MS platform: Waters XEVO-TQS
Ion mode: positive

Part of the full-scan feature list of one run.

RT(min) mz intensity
1.21 183.992 1.4e7
1.21 164.401 1.0e7
1.27 164.017 5.3e7
1.27 163.633 4.7e7
1.27 165.554 2.5e7
1.27 157.935 2.2e7
1.27 198.781 1.8e7
1.27 198.589 1.5e7
1.27 210.817 8.6e6
1.27 211.201 7.7e6
1.27 185.913 6.5e6
1.32 199.165 2.1e7
1.32 157.807 1.9e7
1.32 368.428 6.6e6
1.37 332.195 1.1e8
1.37 332.131 1.0e8
1.37 332.067 9.7e7
1.37 332.451 9.6e7
1.37 332.387 9.5e7
1.37 332.515 8.2e7
1.37 331.747 3.6e7
1.37 333.347 2.9e7
1.37 333.411 2.9e7
1.37 333.155 2.8e7
1.37 333.091 2.8e7
1.37 332.963 2.6e7
1.37 199.101 2.5e7
1.37 332.771 2.4e7
1.37 332.835 2.2e7
1.37 333.539 2.2e7
1.37 158.127 1.9e7
1.37 331.683 1.4e7
1.37 333.795 7.8e6
1.42 333.283 2.8e7
1.42 198.909 2.4e7
1.42 198.973 2.1e7
1.42 199.037 2.1e7
1.42 157.743 1.9e7
1.42 198.653 1.6e7
1.42 333.667 1.2e7
1.42 305.116 9.2e6
1.42 211.073 8.4e6
1.42 304.924 7.1e6
1.42 333.731 7.0e6
1.42 305.372 6.8e6
1.48 139.945 3.6e7
1.48 157.871 2.0e7
1.48 157.999 1.9e7
1.48 198.717 1.8e7
1.48 305.052 7.0e6
1.48 305.308 7.0e6
1.48 162.865 6.5e6
1.53 180.919 2.7e7
1.53 180.791 2.7e7
1.53 199.229 1.8e7
1.53 179.190 6.6e6
1.58 304.476 2.0e7
1.58 305.500 6.7e6
1.63 139.881 3.7e7
1.63 178.806 6.6e6
1.63 178.678 6.5e6
1.69 140.137 3.5e7
1.69 139.625 2.7e7
1.69 304.412 2.5e7
1.69 198.845 2.1e7
1.69 158.063 2.0e7
1.69 158.191 1.8e7
1.69 303.836 1.7e7
1.69 303.772 1.4e7
1.69 139.497 1.3e7
1.69 359.786 8.9e6
1.74 332.259 1.0e8
1.74 304.220 2.7e7
1.74 304.028 2.5e7
1.74 304.092 2.4e7
1.74 333.603 1.8e7
1.74 304.604 1.3e7
1.74 360.682 8.0e6
1.74 304.668 7.6e6
1.74 305.436 6.7e6
1.74 361.450 6.5e6
1.79 304.348 2.5e7
1.79 333.475 2.5e7
1.79 303.964 2.2e7
1.79 180.663 2.1e7
1.79 303.900 2.1e7
1.79 139.561 2.1e7
1.79 304.540 1.9e7
1.79 360.490 1.4e7
1.79 359.978 1.4e7
1.79 361.066 6.6e6
1.85 333.027 2.4e7
1.85 181.303 1.6e7
1.85 305.244 7.3e6
1.90 332.643 4.6e7
1.90 360.362 1.7e7
1.90 360.554 1.5e7
1.90 360.298 1.5e7
1.90 360.170 1.5e7
1.90 359.914 1.4e7
